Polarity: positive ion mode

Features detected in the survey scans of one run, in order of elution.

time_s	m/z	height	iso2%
928	498.506	2.7e1	-
928	567.579	2.3e1	-
928	565.556	2.3e1	-
928	577.571	2.2e1	-
928	647.639	2.1e1	-
929	658.639	2.1e1	-
929	625.643	2.1e1	-
929	651.673	1.8e1	-
929	466.454	1.4e1	-
929	404.833	6.1e0	-
929	109.527	6.1e0	-
929	245.891	4.5e1	-
929	630.610	2.6e1	-
929	616.589	2.5e1	-
929	591.569	2.2e1	-
929	117.968	2.0e1	-
929	558.511	1.9e1	-
929	583.629	1.4e1	-
929	101.966	1.3e1	-
930	524.522	4.3e1	-
930	648.655	3.5e1	-
930	520.491	3.2e1	-
930	574.538	3.1e1	-
930	540.557	4.3e1	-
930	664.662	2.4e1	-
930	112.965	5.1e0	-
931	606.600	4.2e1	-
931	618.609	3.5e1	-
931	674.667	2.1e1	-
931	555.575	1.9e1	-
931	704.707	1.6e1	-
931	149.026	1.6e1	-
931	695.737	7.1e0	-
931	562.548	4.6e1	-
931	589.555	2.2e1	-
931	532.504	1.8e1	-
931	694.703	1.4e1	-
931	137.975	1.2e1	-
932	522.520	4.1e1	-
932	632.619	3.0e1	-
932	506.475	2.3e1	-
932	182.198	2.1e1	-
932	103.963	2.1e1	-
932	657.610	1.0e1	-
932	662.652	2.6e1	-
932	570.580	2.1e1	-
933	554.576	4.4e1	-
933	548.531	4.3e1	-
933	146.986	3.5e1	-
933	102.130	2.3e1	-
933	201.014	9.1e0	-
933	534.507	4.3e1	-
933	588.567	2.9e1	-
933	113.971	2.2e1	-
933	928.267	1.7e1	-
933	500.513	1.5e1	-
933	730.730	1.4e1	-
933	627.577	1.4e1	-
933	302.910	1.3e1	-
933	649.681	1.2e1	-
934	590.575	4.3e1	-
934	604.595	4.2e1	-
934	576.548	3.9e1	-
934	650.673	3.1e1	-
934	142.996	2.7e1	-
934	619.595	2.3e1	-
934	506.488	2.0e1	-
934	286.919	1.6e1	-
934	653.686	1.2e1	-
934	157.091	1.1e1	-
934	530.488	9.1e0	-
934	620.619	4.1e1	-
934	510.512	3.8e1	-
934	618.606	3.2e1	-
934	512.529	3.0e1	-
934	542.568	1.7e1	-
935	622.634	4.5e1	-
935	634.637	4.1e1	-
935	608.619	4.1e1	-
935	526.545	4.0e1	-
935	614.576	2.7e1	-
935	665.676	2.3e1	-
935	244.896	2.0e1	-
935	561.522	1.8e1	-
935	645.631	1.3e1	-
935	524.531	4.4e1	-
935	494.479	2.8e1	-
935	551.536	2.7e1	-
935	649.656	2.3e1	-
935	478.452	1.3e1	-
935	571.611	9.1e0	-
935	355.293	7.1e0	-
935	124.091	5.1e0	-
935	474.430	5.1e0	-
936	534.514	3.7e1	-
936	496.500	2.7e1	-
936	628.591	2.0e1	-
936	535.502	1.6e1	-
936	625.657	1.5e1	-
936	741.654	6.7e0	-
936	554.573	4.5e1	-
936	568.583	3.6e1	-
936	140.967	2.4e1	-
936	117.966	2.0e1	-
936	480.465	1.8e1	-
936	716.719	1.2e1	-
936	215.136	7.7e0	-
937	662.662	3.5e1	-
937	660.658	2.9e1	-
937	498.507	2.5e1	-
937	241.887	2.0e1	-
937	611.606	1.5e1	-
937	576.562	4.4e1	-
937	145.962	3.3e1	-
937	498.514	3.0e1	-
937	688.696	2.7e1	-
937	601.549	1.3e1	-
937	147.949	1.2e1	-
938	596.622	4.4e1	-
938	560.529	2.8e1	-
938	595.611	2.8e1	-
938	657.646	1.5e1	-
938	728.707	1.3e1	-
938	556.596	2.0e1	-
938	217.126	6.9e0	-
939	646.632	3.5e1	-
939	284.919	3.3e1	-
939	600.558	3.1e1	-
939	595.590	2.5e1	-
939	511.525	1.8e1	-
939	495.478	1.2e1	-
939	710.680	1.2e1	-
939	632.630	4.0e1	-
939	146.986	3.5e1	-
939	470.481	1.4e1	-
940	512.533	2.6e1	-
940	496.494	2.4e1	-
940	497.498	1.3e1	-
940	500.523	1.1e1	-
940	522.515	4.0e1	-
940	674.672	3.4e1	-
940	541.568	2.7e1	-
940	584.521	2.1e1	-
940	591.590	2.0e1	-
940	714.683	1.4e1	-
941	568.591	3.8e1	-
941	286.914	1.6e1	-
941	273.169	1.6e1	-
941	244.902	1.1e1	-
941	559.493	1.0e1	-
941	102.510	1.0e1	-
942	540.568	4.5e1	-
942	170.101	1.2e1	-
942	716.208	1.2e1	-
942	699.660	1.0e1	-
942	637.642	2.2e1	-
942	541.552	1.8e1	-
943	630.605	3.4e1	-
943	624.642	3.4e1	-
943	273.272	2.4e1	-
943	103.959	2.2e1	-
943	453.794	1.7e1	-
943	487.526	6.1e0	-
943	841.536	4.2e1	-
943	705.717	1.0e1	-
944	245.890	2.9e1	-
944	593.583	2.7e1	-
944	617.594	2.4e1	-
944	542.564	2.4e1	-
944	688.681	2.4e1	-
944	142.992	2.2e1	-
944	709.724	1.3e1	-
944	530.466	8.1e0	-
944	648.644	3.7e1	-
944	553.564	3.5e1	-
944	674.659	3.3e1	-
944	156.991	8.1e0	-
945	582.605	3.3e1	-
945	565.555	2.9e1	-
945	715.198	1.8e1	-
945	486.508	1.5e1	-
945	751.537	8.1e0	-
945	658.642	2.8e1	-
945	115.967	2.8e1	-
945	546.518	2.6e1	-
945	186.991	2.5e1	-
945	110.024	2.4e1	-
945	680.717	1.7e1	-
945	760.766	1.2e1	-
945	236.170	7.2e0	-
946	406.343	4.1e1	-
946	591.568	2.8e1	-
946	535.515	1.9e1	-
946	558.513	1.9e1	-
946	670.615	1.6e1	-
946	109.524	1.1e1	-
946	652.689	2.7e1	-
946	623.652	2.2e1	-
946	661.664	1.7e1	-
946	105.957	9.1e0	-
946	185.997	5.5e0	-
947	496.496	2.5e1	-
947	537.528	2.3e1	-
947	617.587	2.0e1	-
947	138.983	1.7e1	-
947	716.695	1.3e1	-
947	520.487	3.0e1	-
947	614.556	2.9e1	-
947	676.700	2.5e1	-
947	142.991	2.3e1	-
947	549.526	2.2e1	-
947	396.228	2.0e1	-
948	534.509	3.9e1	-
948	510.514	3.7e1	-
948	593.601	3.4e1	-
948	145.962	2.7e1	-
948	103.961	2.3e1	-
948	577.552	3.0e1	-
948	631.607	2.3e1	-
948	628.598	2.3e1	-
948	458.481	1.1e1	-
949	610.635	3.6e1	-
949	102.132	2.7e1	-
949	101.015	1.9e1	-
949	413.281	2.0e1	-
949	215.135	1.0e1	-
949	513.529	8.0e0	-
950	548.522	4.4e1	-
950	610.622	4.0e1	-
950	525.529	2.5e1	-
950	572.528	1.6e1	-
950	100.966	8.1e0	-
950	636.665	4.5e1	-
950	591.567	3.4e1	-
950	654.633	2.6e1	-
950	542.564	2.4e1	-
950	241.894	1.9e1	-
950	509.483	1.5e1	-
950	728.724	1.1e1	-
950	171.155	7.0e0	-
951	634.627	4.3e1	-
951	579.575	3.1e1	-
951	718.726	2.0e1	-
951	693.704	1.6e1	-
951	712.677	1.2e1	-
951	438.399	9.1e0	-
951	637.322	8.1e0	-
951	141.001	4.4e1	-
951	696.698	1.4e1	-
951	527.543	1.4e1	-
951	584.505	1.1e1	-
951	700.737	8.5e0	-
952	593.591	3.3e1	-
952	690.685	2.9e1	-
952	625.641	2.5e1	-
952	453.784	1.2e1	-
952	113.969	9.8e0	-
952	442.440	7.1e0	-
952	664.670	3.5e1	-
952	560.527	2.9e1	-
952	666.692	2.6e1	-
952	640.658	2.3e1	-
952	558.503	2.0e1	-
952	142.995	1.9e1	-
952	395.225	1.3e1	-
952	500.529	1.2e1	-
952	543.476	8.1e0	-
952	124.970	5.1e0	-
953	574.547	3.8e1	-
953	136.027	1.2e1	-
953	624.646	4.4e1	-
953	568.577	4.3e1	-
953	141.963	4.0e1	-
953	186.993	2.2e1	-
953	702.698	2.0e1	-
953	385.244	9.1e0	-
954	646.632	4.6e1	-
954	630.609	3.4e1	-
954	647.644	3.2e1	-
954	406.336	3.2e1	-
954	603.570	2.9e1	-
954	101.513	2.1e1	-
954	528.561	1.9e1	-
954	302.910	1.1e1	-
954	185.118	6.1e0	-
954	223.996	3.7e1	-
954	113.019	3.6e1	-
954	575.537	2.8e1	-
954	621.625	2.7e1	-
954	609.615	2.7e1	-
954	688.669	2.3e1	-
954	649.636	2.1e1	-
954	541.567	1.9e1	-
954	665.672	1.7e1	-
954	710.661	1.1e1	-
954	188.985	7.1e0	-
955	596.622	4.6e1	-
955	650.665	3.7e1	-
955	534.520	3.1e1	-
955	515.539	1.1e1	-
955	658.623	4.0e1	-
955	616.584	3.4e1	-
955	508.493	3.0e1	-
955	656.612	2.8e1	-
955	715.196	2.1e1	-
955	645.627	1.9e1	-
955	659.614	1.7e1	-
955	573.502	1.4e1	-
955	468.454	1.4e1	-
956	593.597	3.2e1	-
956	482.479	1.8e1	-
956	700.688	1.6e1	-
956	391.288	1.5e1	-
956	763.440	8.1e0	-
956	688.684	2.2e1	-
956	532.484	2.1e1	-
956	521.493	1.5e1	-
956	478.445	9.1e0	-
957	100.016	3.2e1	-
957	498.512	2.5e1	-
957	651.677	1.9e1	-
957	384.343	1.1e1	-
957	105.959	7.1e0	-
957	510.505	3.3e1	-
957	561.528	1.8e1	-
957	629.594	1.8e1	-
957	573.509	1.7e1	-
957	712.703	1.2e1	-
957	481.474	6.1e0	-
958	581.587	3.5e1	-
958	102.129	2.7e1	-
958	678.505	5.1e0	-
958	524.518	4.6e1	-
958	526.538	4.1e1	-
958	567.584	3.4e1	-
958	664.682	3.1e1	-
958	171.159	1.0e1	-
958	489.424	9.1e0	-
958	142.104	6.6e0	-
959	596.612	4.2e1	-
959	560.522	3.2e1	-
959	553.569	2.5e1	-
959	786.824	5.1e0	-
959	182.970	4.5e1	-
959	616.588	3.9e1	-
959	630.600	3.4e1	-
959	569.588	2.7e1	-
959	617.575	2.2e1	-
959	101.015	1.2e1	-
959	493.455	9.1e0	-
960	595.603	2.7e1	-
960	525.530	2.2e1	-
960	506.475	2.2e1	-
960	705.725	9.1e0	-
960	555.575	2.6e1	-
960	406.335	2.5e1	-
960	523.511	2.2e1	-
960	549.533	2.1e1	-
960	101.508	1.3e1	-
960	701.675	1.3e1	-
960	178.993	7.6e0	-
961	182.975	4.5e1	-
961	628.584	3.3e1	-
961	551.543	3.3e1	-
961	666.691	2.9e1	-
961	586.543	2.8e1	-
961	619.608	2.8e1	-
961	507.476	1.2e1	-
961	567.570	3.5e1	-
961	512.522	3.3e1	-
961	652.678	2.7e1	-
961	679.700	1.7e1	-
961	397.301	1.5e1	-
961	101.010	9.1e0	-
962	650.658	3.7e1	-
962	124.090	1.1e1	-
962	136.023	8.1e0	-
963	644.613	3.5e1	-
963	522.514	3.3e1	-
963	575.532	1.8e1	-
963	583.592	1.8e1	-
963	140.965	1.5e1	-
963	560.528	3.6e1	-
963	593.582	3.6e1	-
963	609.625	3.2e1	-
963	339.357	2.6e1	-
963	684.656	1.5e1	-
963	643.608	1.5e1	-
964	618.599	4.4e1	-
964	102.131	3.4e1	-
964	563.547	3.0e1	-
964	518.487	1.7e1	-
964	514.546	1.6e1	-
964	681.675	1.6e1	-
964	217.110	1.3e1	-
964	685.649	1.2e1	-
964	257.142	1.1e1	-
964	129.995	5.8e0	-
964	690.692	3.5e1	-
964	579.576	3.2e1	-
